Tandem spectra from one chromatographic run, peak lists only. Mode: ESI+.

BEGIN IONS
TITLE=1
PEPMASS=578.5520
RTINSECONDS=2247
104.107 56
106.087 48
205.138 40
211.091 44
221.007 56
223.200 56
233.090 48
252.161 58
272.280 58
298.308 51
307.265 82
307.290 56
342.850 42
364.826 45
371.169 41
400.835 52
438.781 57
441.268 48
444.881 60
447.284 40
507.158 43
535.304 52
537.031 41
575.563 46
576.055 47
576.386 56
576.895 58
578.553 100
END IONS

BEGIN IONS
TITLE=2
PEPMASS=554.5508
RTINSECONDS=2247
104.105 19
137.064 22
166.067 24
184.075 47
226.248 20
259.122 21
259.154 19
262.897 22
270.278 37
270.311 25
271.280 19
288.312 24
309.276 43
310.282 18
311.292 49
317.332 19
369.344 19
429.820 23
444.877 20
469.291 20
508.108 19
519.292 19
551.354 43
551.635 19
551.700 22
552.384 50
552.529 61
554.558 100
END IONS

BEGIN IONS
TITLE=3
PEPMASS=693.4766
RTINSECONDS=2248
151.032 15
159.962 14
171.134 20
175.127 14
179.119 16
216.138 17
226.960 21
266.187 20
279.173 16
291.227 14
343.215 18
355.231 18
366.372 15
371.158 14
373.242 15
383.345 15
413.254 14
443.246 21
454.964 15
473.320 14
547.480 17
577.344 15
615.227 18
628.769 16
662.444 16
675.428 15
691.458 17
693.477 100
END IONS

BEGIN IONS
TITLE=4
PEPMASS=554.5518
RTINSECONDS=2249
137.109 28
150.022 24
184.070 89
198.980 30
227.067 26
258.117 25
269.251 47
270.279 53
271.254 33
283.047 24
288.309 31
297.279 25
298.301 34
299.165 28
299.316 28
309.272 33
311.296 26
313.038 32
321.926 24
331.235 23
369.335 26
417.229 26
464.323 26
551.349 100
552.358 45
552.401 89
552.537 46
554.554 54
END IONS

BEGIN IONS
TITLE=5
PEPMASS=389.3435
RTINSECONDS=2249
137.067 94
149.030 70
186.987 81
212.779 13
250.260 94
293.202 83
321.181 89
336.275 40
341.198 89
348.103 100
363.192 74
366.265 94
386.291 60
387.192 74
387.222 62
387.378 43
END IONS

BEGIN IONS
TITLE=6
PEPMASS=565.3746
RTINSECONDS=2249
148.043 22
156.070 19
158.960 18
170.121 16
201.008 19
226.946 20
238.139 18
247.158 23
271.152 19
283.312 15
294.942 23
322.866 17
362.922 32
371.165 15
401.125 17
410.767 16
421.277 16
427.255 17
430.071 21
435.176 17
464.936 16
469.256 16
493.319 17
505.434 18
505.940 16
562.544 24
563.865 18
565.373 100
END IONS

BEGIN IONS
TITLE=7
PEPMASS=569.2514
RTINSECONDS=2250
119.047 14
193.134 21
210.219 20
218.933 15
226.939 13
227.124 12
229.146 22
261.129 15
283.268 17
311.298 18
322.861 13
325.856 14
344.842 16
358.292 16
362.915 14
419.185 18
430.818 15
438.851 22
457.533 14
458.844 31
480.826 17
525.396 14
528.276 14
566.370 41
566.503 16
566.623 13
567.356 14
569.250 100
END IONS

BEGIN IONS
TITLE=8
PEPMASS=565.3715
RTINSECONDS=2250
148.040 15
158.960 34
175.132 13
200.923 13
213.211 19
244.165 19
246.108 18
267.200 16
273.298 15
281.186 13
285.156 17
294.952 18
311.288 17
332.173 14
362.866 13
365.017 25
417.261 16
440.728 13
453.852 14
495.140 17
495.255 15
498.382 15
498.784 15
504.303 17
562.403 22
563.430 23
563.848 23
565.372 100
END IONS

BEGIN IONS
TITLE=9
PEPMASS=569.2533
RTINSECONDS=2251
158.963 17
199.098 22
201.087 21
226.951 34
240.946 21
247.839 21
284.253 17
297.276 23
304.837 21
306.161 24
311.298 26
322.865 19
340.126 20
390.866 18
400.846 28
420.188 20
420.826 23
430.938 20
436.243 18
458.848 22
499.433 22
505.398 17
506.839 19
533.317 20
565.424 20
566.375 62
567.005 31
569.250 100
END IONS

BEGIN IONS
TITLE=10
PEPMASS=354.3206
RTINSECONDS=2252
97.047 32
101.049 31
128.929 23
195.143 31
216.924 24
222.912 39
227.128 34
235.244 21
240.918 82
254.233 18
266.947 18
279.166 21
295.287 24
309.868 27
312.043 21
313.210 27
313.291 29
315.227 25
321.865 20
331.308 46
334.821 13
336.351 19
338.873 21
342.953 23
349.317 29
352.230 25
352.316 100
352.376 11
END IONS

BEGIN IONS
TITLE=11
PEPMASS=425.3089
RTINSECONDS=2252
94.123 45
97.082 59
124.836 59
145.100 45
150.043 72
167.058 64
169.061 70
215.089 50
216.108 55
222.885 46
240.916 57
241.920 57
257.999 99
262.923 70
269.239 58
308.907 100
330.894 61
338.866 57
357.141 61
357.878 73
360.868 59
366.924 51
380.864 72
381.156 55
401.336 49
422.306 66
423.276 50
423.361 55
END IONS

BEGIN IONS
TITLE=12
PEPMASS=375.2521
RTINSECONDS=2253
77.983 4
111.042 4
134.109 3
150.978 6
193.029 3
204.065 6
222.909 4
223.108 5
229.174 6
236.904 3
240.912 4
244.924 7
245.011 2
249.103 4
250.738 4
251.122 4
260.889 3
269.266 5
280.293 4
307.022 6
334.712 3
371.161 4
372.285 6
373.122 4
373.152 4
373.223 6
375.251 100
END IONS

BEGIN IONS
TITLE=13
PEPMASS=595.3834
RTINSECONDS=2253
140.042 32
173.133 37
204.136 31
225.076 31
233.180 28
252.966 36
272.165 33
280.910 32
299.268 34
302.878 37
307.262 28
316.333 42
318.303 35
325.239 37
328.847 30
346.243 30
484.777 28
500.799 28
525.291 34
533.478 30
547.847 34
553.588 30
570.710 42
592.341 34
592.374 32
592.863 62
593.353 35
595.376 100
END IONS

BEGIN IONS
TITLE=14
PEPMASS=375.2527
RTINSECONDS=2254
95.084 7
116.073 10
129.997 10
134.068 9
137.118 6
146.116 9
174.951 9
213.162 10
217.087 10
240.915 14
244.886 7
250.118 8
261.220 8
278.249 9
289.136 7
308.969 7
310.156 8
311.116 6
330.844 8
331.221 10
335.258 8
349.872 9
360.011 8
372.365 8
373.162 12
373.222 11
373.280 7
375.252 100
END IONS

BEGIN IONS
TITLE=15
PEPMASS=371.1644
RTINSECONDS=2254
95.080 12
125.130 9
161.069 9
167.140 11
171.082 10
205.197 8
218.019 3
224.000 8
227.128 14
251.163 11
258.196 15
281.240 9
301.202 10
309.291 10
317.169 8
322.922 9
353.262 4
357.822 15
368.239 8
368.278 11
368.428 13
369.190 10
369.259 13
369.304 18
369.349 12
369.378 12
369.423 23
371.162 100
END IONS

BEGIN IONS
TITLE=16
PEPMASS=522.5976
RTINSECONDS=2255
105.102 19
132.099 16
243.069 16
270.135 19
283.258 16
294.184 18
309.193 22
322.212 18
329.171 16
362.854 15
375.226 14
383.213 18
390.343 34
401.723 17
411.190 17
418.888 21
434.144 19
438.822 21
439.840 15
451.153 18
454.162 16
460.829 17
483.818 14
488.801 15
519.321 25
520.366 15
520.425 22
522.595 100
END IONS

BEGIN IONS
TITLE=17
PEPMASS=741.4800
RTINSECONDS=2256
119.084 22
152.110 24
165.102 22
175.130 20
226.942 23
231.165 27
284.858 24
288.711 22
297.194 23
310.254 24
316.663 27
326.956 24
342.950 28
398.342 22
404.447 31
409.454 28
417.274 25
441.155 21
452.426 27
540.281 25
618.720 21
627.079 21
684.577 22
738.156 22
739.457 30
739.578 22
739.962 27
741.471 100
END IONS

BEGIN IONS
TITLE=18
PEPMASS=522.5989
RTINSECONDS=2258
137.057 97
138.066 35
188.953 35
230.105 36
239.122 36
240.922 42
259.122 42
270.317 45
304.869 35
331.207 39
345.951 34
379.175 41
381.249 44
386.182 37
389.378 53
391.351 31
409.208 47
418.262 32
439.081 38
458.839 36
460.809 33
488.810 35
502.475 33
507.001 33
511.346 35
519.423 31
519.836 37
522.599 100
END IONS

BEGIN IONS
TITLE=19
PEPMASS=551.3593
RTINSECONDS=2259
152.056 22
184.086 22
226.080 19
229.011 20
231.017 28
245.148 19
270.277 22
271.274 20
284.113 19
287.153 22
295.246 18
312.303 16
313.169 16
381.154 18
391.866 16
401.253 18
463.257 17
481.210 16
481.266 19
496.318 18
534.320 19
548.406 17
548.634 19
548.829 16
549.316 23
549.386 18
549.450 20
551.354 100
END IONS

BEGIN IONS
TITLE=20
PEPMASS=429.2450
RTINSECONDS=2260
149.044 12
150.049 8
155.075 9
158.965 7
159.068 7
167.054 7
190.090 7
226.795 8
226.952 16
229.044 9
281.260 9
303.197 11
325.225 7
331.235 8
344.853 8
363.255 8
364.266 8
365.246 7
367.248 8
368.870 7
377.217 9
413.169 8
425.214 7
426.236 8
427.227 11
427.275 8
427.349 9
429.245 100
END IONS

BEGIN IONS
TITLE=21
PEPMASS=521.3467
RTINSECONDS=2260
63.932 16
101.095 18
128.142 24
132.101 23
137.062 40
206.959 31
211.207 23
218.968 24
229.111 23
255.196 21
259.122 20
271.051 27
276.309 17
298.343 17
300.884 22
389.338 46
398.846 26
422.307 16
430.067 25
458.850 18
460.141 18
473.034 16
485.781 22
518.831 46
519.328 17
519.394 29
519.423 32
521.343 100
END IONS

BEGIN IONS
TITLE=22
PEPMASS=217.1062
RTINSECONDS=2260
115.928 15
122.063 18
149.107 15
153.021 16
200.926 27
215.185 16
217.105 100
END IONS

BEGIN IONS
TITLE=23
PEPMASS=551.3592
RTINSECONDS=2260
95.090 32
104.111 35
130.097 31
155.068 27
184.076 34
215.085 34
222.900 28
255.224 25
264.124 25
270.272 34
280.237 28
281.100 31
283.848 37
296.331 25
309.281 46
311.292 23
390.045 30
416.657 26
458.835 26
460.752 29
512.092 25
527.834 25
548.327 25
548.372 31
548.695 24
549.329 27
549.391 25
551.353 100
END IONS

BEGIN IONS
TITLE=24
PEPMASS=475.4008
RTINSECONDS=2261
121.015 43
123.012 25
137.004 20
137.020 16
137.057 24
149.020 20
152.996 17
155.018 16
171.048 16
203.032 16
223.126 16
236.240 17
315.164 21
340.042 16
341.202 23
341.228 22
407.187 20
410.154 20
411.150 34
427.317 16
429.301 20
434.210 18
434.277 26
457.185 18
472.368 24
473.346 31
473.389 17
475.397 100
END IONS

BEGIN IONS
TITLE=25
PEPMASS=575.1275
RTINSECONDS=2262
140.038 48
146.978 38
173.075 49
239.233 45
256.895 47
265.053 41
265.960 38
268.972 37
269.201 45
298.306 73
307.259 68
322.876 38
349.173 46
371.159 100
438.835 43
439.140 44
485.250 45
485.290 39
509.281 41
531.514 38
543.336 43
570.055 54
572.256 38
573.327 82
573.386 61
573.406 66
573.508 43
575.124 48
END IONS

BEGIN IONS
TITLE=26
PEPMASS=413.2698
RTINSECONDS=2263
130.052 28
184.077 29
231.087 26
237.897 43
277.003 26
301.140 39
312.331 41
313.211 71
322.871 43
331.148 25
343.255 23
345.285 28
353.280 49
371.166 86
372.166 33
373.164 25
374.168 23
375.384 54
378.439 40
385.345 34
390.969 29
391.177 49
393.115 19
398.274 26
410.795 19
411.170 28
411.297 57
413.267 100
END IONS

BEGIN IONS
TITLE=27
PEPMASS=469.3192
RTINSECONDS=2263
105.035 42
137.011 38
138.133 48
207.102 39
216.146 52
226.942 51
243.143 30
252.047 49
254.246 41
259.109 48
259.170 47
265.966 35
311.281 36
327.327 50
343.218 44
365.850 34
368.259 30
397.163 41
400.257 44
403.127 42
453.340 32
455.354 39
466.808 44
467.296 100
467.341 38
467.388 51
467.786 43
469.319 83
END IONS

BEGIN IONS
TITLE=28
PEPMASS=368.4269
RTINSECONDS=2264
97.980 78
109.101 100
116.923 88
118.943 47
122.054 59
147.115 92
189.079 78
190.119 90
214.961 88
227.074 63
229.195 61
240.919 92
299.093 76
300.888 51
304.879 67
320.297 88
325.146 57
326.115 100
331.782 86
332.028 16
343.266 43
347.117 73
347.302 12
366.292 59
END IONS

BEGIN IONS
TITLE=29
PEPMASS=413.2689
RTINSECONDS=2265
107.081 23
186.188 19
200.132 25
202.078 37
205.018 29
227.128 22
238.993 24
261.258 39
300.884 20
314.222 25
322.876 20
343.225 27
344.220 26
371.161 58
371.234 20
373.166 21
383.271 22
385.353 22
389.174 31
394.263 18
395.311 27
410.364 24
410.767 34
411.194 18
411.230 22
411.299 21
411.376 22
413.268 100
END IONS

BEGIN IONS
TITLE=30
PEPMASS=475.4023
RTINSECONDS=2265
118.999 40
121.010 58
121.030 34
137.006 66
137.060 30
151.069 31
171.017 34
188.123 30
239.122 44
278.877 56
293.196 23
317.194 31
337.156 38
343.230 27
372.193 23
373.203 27
375.169 29
387.770 32
391.290 36
391.338 29
392.307 25
406.260 36
410.263 29
457.384 35
472.320 28
473.279 69
473.339 90
475.400 100
END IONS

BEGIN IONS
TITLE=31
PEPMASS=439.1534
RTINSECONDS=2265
100.088 28
111.048 30
116.050 26
166.157 41
167.068 48
187.224 30
237.256 33
271.015 32
285.223 35
285.996 29
286.219 26
298.175 28
329.215 32
333.160 32
341.162 21
359.201 20
371.166 100
372.170 74
373.160 38
385.338 21
391.838 24
399.223 28
407.918 35
420.816 27
436.214 36
437.209 39
437.243 58
439.153 20
END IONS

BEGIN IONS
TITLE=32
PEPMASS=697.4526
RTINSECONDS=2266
173.154 22
183.126 23
208.139 24
275.922 27
280.181 24
287.178 31
300.877 24
311.292 22
339.210 23
368.247 22
372.208 25
412.005 31
417.270 23
421.323 23
431.285 22
526.354 26
529.238 24
609.012 31
637.502 22
649.054 21
678.455 22
678.589 26
689.398 22
689.499 27
692.457 24
693.546 36
694.473 40
697.450 100
END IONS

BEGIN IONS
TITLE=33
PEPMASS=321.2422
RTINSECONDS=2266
96.898 21
172.111 26
184.882 30
211.027 30
211.105 39
237.875 30
252.132 29
273.733 48
278.170 20
298.031 27
303.249 18
304.216 35
311.734 30
319.154 30
319.233 38
319.298 24
321.238 100
END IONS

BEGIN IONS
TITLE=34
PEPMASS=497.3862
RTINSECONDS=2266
105.037 30
123.012 39
158.969 35
185.039 38
222.905 24
223.120 29
226.953 65
240.913 36
300.889 100
344.882 31
348.961 28
362.936 56
388.232 43
390.859 24
391.370 23
402.848 35
430.931 28
450.837 28
451.897 25
475.400 66
491.284 25
494.282 31
494.587 35
495.313 23
495.362 26
495.512 28
495.567 30
495.853 54
END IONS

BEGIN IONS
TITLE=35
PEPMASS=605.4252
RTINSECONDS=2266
147.101 24
158.965 25
173.080 29
211.048 21
254.224 20
295.311 21
301.136 21
307.259 21
322.887 21
359.725 25
378.741 25
385.342 21
438.285 25
467.324 20
489.831 24
494.871 25
503.978 33
508.377 20
557.484 24
559.543 21
570.361 43
602.443 20
602.481 24
603.403 66
603.439 39
603.506 24
603.908 21
605.419 100
END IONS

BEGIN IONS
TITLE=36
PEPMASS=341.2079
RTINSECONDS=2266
111.117 67
186.129 68
233.129 51
240.225 67
256.251 25
277.944 41
282.309 32
297.259 22
297.767 48
311.144 84
315.182 10
316.886 65
326.180 100
339.157 75
339.203 52
339.245 86
339.280 86
END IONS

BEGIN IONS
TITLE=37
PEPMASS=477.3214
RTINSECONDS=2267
121.011 24
122.017 9
127.033 8
137.009 14
137.053 9
138.983 9
139.875 7
157.095 8
169.064 7
171.014 11
199.095 8
223.126 10
227.119 10
229.017 8
268.177 7
343.141 7
371.157 8
372.166 8
381.288 10
391.299 8
411.170 7
413.273 8
458.388 7
474.315 11
475.233 7
475.345 8
475.397 17
477.319 100
END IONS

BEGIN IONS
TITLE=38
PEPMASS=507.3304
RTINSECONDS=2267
111.082 16
184.072 21
194.994 18
198.190 17
240.145 21
257.029 21
257.255 20
265.957 16
289.979 19
316.960 20
337.137 17
371.157 18
371.196 16
372.166 32
373.122 18
382.832 20
390.733 18
415.355 16
437.216 17
452.096 16
463.313 18
464.306 17
474.311 18
487.380 21
504.828 20
505.323 18
505.828 19
507.331 100
END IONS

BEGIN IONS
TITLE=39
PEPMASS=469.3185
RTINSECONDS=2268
107.970 27
128.145 31
156.142 21
174.021 16
188.071 30
197.974 20
219.113 23
237.112 34
265.959 24
268.972 20
279.226 21
281.921 20
296.142 21
296.697 17
301.906 18
347.347 17
357.078 23
386.690 22
393.245 18
407.886 17
412.260 22
421.290 21
428.238 20
448.277 19
466.829 38
467.295 57
467.786 37
469.315 100
END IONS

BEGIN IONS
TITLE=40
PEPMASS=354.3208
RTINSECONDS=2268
143.086 32
145.122 42
198.873 54
198.938 14
201.163 40
218.933 27
222.914 43
224.906 38
240.925 34
251.271 56
261.236 54
268.125 25
278.910 45
297.321 30
306.973 40
308.896 16
313.290 100
314.215 35
315.062 51
316.270 41
320.864 38
331.302 97
332.301 35
336.213 38
338.174 42
352.201 32
352.265 14
352.294 42
END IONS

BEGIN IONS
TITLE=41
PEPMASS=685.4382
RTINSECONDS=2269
141.172 20
159.058 19
176.121 29
226.966 21
251.173 22
257.137 20
261.159 25
282.931 23
283.329 24
317.211 24
318.716 22
319.227 28
343.227 31
403.759 24
411.227 20
511.967 18
565.165 19
573.870 21
609.754 19
616.165 24
620.825 18
630.536 20
639.382 22
681.479 21
683.146 19
683.424 32
683.443 29
685.434 100
END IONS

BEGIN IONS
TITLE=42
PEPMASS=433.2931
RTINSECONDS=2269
138.988 11
142.067 19
143.014 10
175.172 18
218.153 20
226.950 83
227.953 11
241.154 17
277.209 15
287.044 14
296.310 15
302.879 13
305.192 19
324.863 12
330.107 11
335.259 14
340.879 12
357.266 15
367.233 14
367.271 13
368.867 17
389.248 21
416.235 11
430.241 14
430.323 15
431.248 11
431.309 31
433.291 100
END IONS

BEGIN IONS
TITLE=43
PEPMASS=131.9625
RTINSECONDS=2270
118.073 33
127.881 39
130.163 100
END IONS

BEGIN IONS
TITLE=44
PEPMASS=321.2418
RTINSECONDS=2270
87.065 27
102.084 16
194.059 18
242.242 21
246.870 17
252.878 17
279.046 17
300.067 16
317.857 9
319.138 19
319.219 29
319.244 18
319.291 21
321.240 100
END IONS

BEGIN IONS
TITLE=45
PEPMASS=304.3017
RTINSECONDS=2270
147.038 10
160.076 11
200.923 15
212.240 16
260.966 8
263.191 11
286.185 5
287.162 13
289.160 13
289.201 13
301.133 9
302.162 11
304.299 100
END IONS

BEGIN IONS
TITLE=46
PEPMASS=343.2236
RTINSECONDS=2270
197.110 6
209.919 21
231.062 39
238.062 31
243.140 37
250.096 47
260.847 38
280.264 40
295.091 43
301.133 40
303.131 40
305.278 46
307.245 37
326.176 53
328.122 47
333.084 34
340.398 46
341.206 43
341.239 39
341.276 63
343.221 100
END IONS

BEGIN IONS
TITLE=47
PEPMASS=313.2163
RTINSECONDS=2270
142.940 17
152.989 25
174.938 13
177.163 19
263.139 21
298.138 20
311.137 10
311.189 36
311.257 33
311.348 4
313.213 100
END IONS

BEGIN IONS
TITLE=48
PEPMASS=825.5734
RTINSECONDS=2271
117.087 38
127.028 32
143.012 36
147.007 27
150.027 29
184.075 50
212.104 31
219.160 52
265.276 29
371.170 35
372.158 30
384.230 34
385.271 27
546.363 30
559.392 27
579.789 29
628.659 30
640.498 32
641.608 35
641.640 30
699.509 27
793.491 27
822.236 30
822.544 35
822.898 63
823.417 27
823.550 32
825.567 100
END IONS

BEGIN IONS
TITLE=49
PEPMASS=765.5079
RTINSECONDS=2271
133.088 53
138.100 42
184.071 100
187.115 47
188.109 47
190.136 47
226.957 63
287.165 44
311.204 42
362.925 43
366.227 55
382.236 45
394.840 54
410.763 45
437.224 51
448.407 50
489.338 40
493.469 55
493.964 47
562.567 51
572.370 50
586.378 43
627.513 44
661.492 44
717.791 41
730.488 42
762.605 55
765.505 70
END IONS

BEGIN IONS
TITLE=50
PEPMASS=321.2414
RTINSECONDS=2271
125.099 11
137.055 11
162.947 10
178.133 10
203.256 10
250.143 5
254.779 8
261.014 12
269.811 10
281.200 16
304.990 9
319.227 17
319.316 8
321.241 100
END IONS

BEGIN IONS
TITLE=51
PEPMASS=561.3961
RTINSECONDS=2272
89.923 29
137.104 53
156.092 35
195.066 29
223.141 27
240.920 42
265.046 29
287.141 29
300.893 32
308.900 39
375.161 28
396.213 27
407.175 27
425.267 100
426.259 32
446.880 27
452.843 32
467.853 32
492.158 29
526.332 33
553.850 37
555.003 34
558.461 27
559.072 29
559.308 54
559.381 46
559.513 75
561.394 71
END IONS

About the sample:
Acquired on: maXis
Dose: 2 mg per 100 uL
Material: plant feed
Run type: medium control
Data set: Autism MIA mouse model 20140808
Keywords: proteomics
Accession: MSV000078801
